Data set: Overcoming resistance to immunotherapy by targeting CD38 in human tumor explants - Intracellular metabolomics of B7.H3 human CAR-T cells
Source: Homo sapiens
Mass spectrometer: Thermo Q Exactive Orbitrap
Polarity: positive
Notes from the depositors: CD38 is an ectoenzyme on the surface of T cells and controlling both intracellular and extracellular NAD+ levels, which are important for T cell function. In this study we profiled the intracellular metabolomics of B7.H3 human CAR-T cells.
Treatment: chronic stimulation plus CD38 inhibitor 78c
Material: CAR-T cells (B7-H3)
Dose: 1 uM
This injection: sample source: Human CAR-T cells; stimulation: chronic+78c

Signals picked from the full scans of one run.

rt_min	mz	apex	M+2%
4.27	472.110	2.4e6	-
4.30	136.062	3.6e6	-
4.30	112.040	2.7e6	-
4.34	130.050	1.1e7	-
4.36	144.085	6.1e6	-
4.40	143.082	9.1e7	1
4.40	125.071	8.8e6	-
4.40	136.062	6.9e6	-
4.40	186.076	6.1e6	-
4.40	112.039	5.4e6	-
4.42	298.104	5.4e6	-
4.42	155.082	4.5e6	-
4.42	168.066	2.5e6	-
4.42	117.085	2.4e6	-
4.44	114.066	2.8e6	-
4.50	124.087	8.6e6	-
4.52	210.134	2.1e7	1
4.54	218.139	3.7e7	-
4.56	204.087	6.2e6	-
4.56	129.066	3.9e6	-
4.56	141.066	2.6e6	-
4.58	73.076	3.7e6	-
4.58	137.082	3.6e6	-
4.58	98.071	3.5e6	-
4.58	151.098	2.5e6	-
4.61	214.071	5.4e6	-
4.63	117.085	9.2e7	-
4.63	114.066	4.0e7	-
4.63	129.066	6.1e6	-
4.63	201.087	5.1e6	-
4.63	212.103	5.1e6	-
4.63	405.133	3.1e6	-
4.63	144.102	2.7e6	-
4.67	124.087	6.6e6	-
4.67	98.071	3.9e6	-
4.67	85.076	2.8e6	-
4.69	311.038	8.9e6	3
4.69	215.103	4.3e6	-
4.69	198.088	3.4e6	-
4.71	289.056	1.1e8	2
4.73	278.087	3.4e6	-
4.73	436.109	2.6e6	-
4.75	353.117	3.1e6	-
4.81	128.102	4.0e6	-
4.85	83.061	5.2e6	-
4.86	166.087	2.5e7	-
4.86	120.081	1.7e7	-
4.86	464.162	1.2e7	-
4.86	250.092	5.1e6	-
4.86	278.114	4.4e6	-
4.86	287.088	3.4e6	-
4.88	176.114	1.5e8	-
4.88	129.105	8.0e7	-
4.88	175.111	1.2e7	-
4.88	230.114	6.3e6	-
4.88	128.102	6.2e6	-
4.94	173.045	4.2e6	-
4.94	155.034	3.3e6	-
5.00	157.061	2.2e7	-
5.06	187.108	2.5e7	2
5.06	129.066	4.0e6	-
5.08	112.087	9.3e6	-
5.08	73.076	8.3e6	-
5.08	98.071	5.3e6	-
5.08	124.087	3.8e6	-
5.08	137.082	3.1e6	-
5.08	140.082	2.7e6	-
5.12	137.071	3.1e6	-
5.14	113.071	3.3e6	-
5.16	231.098	6.1e7	1
5.16	171.077	2.4e6	-
5.18	140.107	8.9e6	-
5.19	158.118	5.6e7	-
5.19	73.076	6.3e6	-
5.19	111.081	5.8e6	-
5.23	185.092	3.7e7	-
5.25	137.046	8.2e6	-
5.25	102.055	3.5e6	-
5.25	124.063	2.5e6	-
5.31	148.061	5.8e7	1
5.31	202.071	1.8e7	1
5.31	137.071	1.3e7	-
5.31	120.066	1.1e7	-
5.31	154.098	4.4e6	-
5.31	142.050	2.9e6	-
5.31	176.092	2.9e6	-
5.39	173.092	1.7e8	1
5.39	155.082	9.6e6	-
5.39	83.061	4.5e6	-
5.43	130.159	4.4e6	-
5.43	111.055	2.9e6	-
5.47	112.087	4.5e6	-
5.47	73.076	4.1e6	-
5.52	139.119	7.5e7	-
5.52	132.102	3.8e7	1
5.52	92.110	1.2e7	-
5.52	86.097	8.2e6	-
5.52	138.116	3.4e6	-
5.54	83.061	4.4e6	-
5.64	230.114	7.4e6	-
5.64	153.066	3.4e6	-
5.66	215.067	5.6e6	-
5.78	204.123	3.2e7	1
5.78	112.087	5.1e6	-
5.89	73.076	1.9e7	-
5.89	112.087	8.0e6	-
5.89	101.071	6.9e6	-
5.89	98.071	6.3e6	-
5.89	97.076	5.2e6	-
5.89	140.082	3.5e6	-
5.89	137.082	3.3e6	-
5.89	195.038	3.1e6	-
5.91	173.056	8.6e6	-
5.93	92.110	1.4e7	-
5.95	86.097	9.1e6	-
5.95	311.168	2.5e6	-
5.97	139.119	7.0e7	-
6.03	217.082	2.4e6	-
6.05	118.086	1.8e8	-
6.05	119.090	9.8e6	-
6.07	133.072	4.9e6	-
6.09	128.954	2.6e6	-
6.16	112.087	4.1e6	-
6.18	155.054	2.3e7	-
6.18	133.072	8.9e6	-
6.20	173.056	1.1e7	-
6.22	109.064	2.7e6	-
6.24	150.059	9.1e6	-
6.28	188.071	3.5e6	-
6.28	205.097	3.0e6	-
6.30	158.068	3.4e6	-
6.30	133.032	2.9e6	6
6.34	150.059	1.1e7	5
6.34	109.064	3.7e6	-
6.36	156.072	7.4e7	-
6.36	203.103	5.4e7	1
6.36	138.049	2.3e7	-
6.36	155.069	3.4e6	-
6.40	142.098	6.0e6	-
6.46	125.071	8.2e6	-
6.46	172.108	6.4e6	-
6.47	146.118	5.3e7	-
6.51	287.088	4.2e6	-
6.53	245.077	8.5e7	1
6.53	155.082	6.2e6	-
6.53	280.139	2.7e6	-
6.55	201.087	7.4e6	-
6.55	186.040	5.2e6	-
6.55	358.125	3.4e6	-
6.55	130.050	3.2e6	-
6.55	172.024	2.7e6	-
6.57	257.077	4.0e7	1
6.57	276.072	1.0e7	-
6.57	127.050	8.8e6	-
6.57	275.088	8.0e6	-
6.57	214.071	6.7e6	-
6.57	340.114	5.2e6	-
6.57	109.040	2.6e6	-
6.59	167.082	5.8e6	-
6.59	90.055	3.7e6	-
6.61	141.066	5.5e6	-
6.61	102.055	5.3e6	-
6.61	159.077	4.4e6	-
6.61	232.082	4.0e6	-
6.61	190.108	3.1e6	-
6.67	256.093	6.9e7	1
6.67	212.103	3.1e6	-
6.69	184.108	7.9e6	-
6.69	119.082	3.6e6	-
6.69	166.108	3.4e6	-
6.76	139.050	7.6e6	-
6.76	73.076	4.5e6	-
6.76	112.087	2.6e6	-
6.82	227.087	5.2e6	-
6.82	347.109	4.0e6	3
6.94	166.098	6.9e6	-
6.94	202.119	4.6e6	-
7.02	157.061	3.6e7	1
7.02	173.056	3.3e6	-
7.06	170.093	1.0e7	-
7.06	73.076	4.6e6	-
7.08	118.086	2.4e7	-
7.08	72.081	2.5e6	-
7.10	124.100	4.9e7	-
7.10	77.091	1.1e7	-
7.11	292.114	2.6e6	-
7.13	303.082	2.0e7	2
7.13	171.113	9.4e6	-
7.13	339.130	2.8e6	-
7.13	217.082	2.7e6	-
7.13	230.114	2.5e6	-
7.17	120.066	9.9e7	1
7.17	102.055	7.1e6	-
7.17	278.124	4.8e6	5
7.19	195.077	3.3e6	-
7.23	122.085	7.2e7	-
7.25	88.076	2.7e6	-
7.33	122.085	3.3e8	-
7.37	116.071	1.8e8	-
7.37	75.076	1.3e7	-
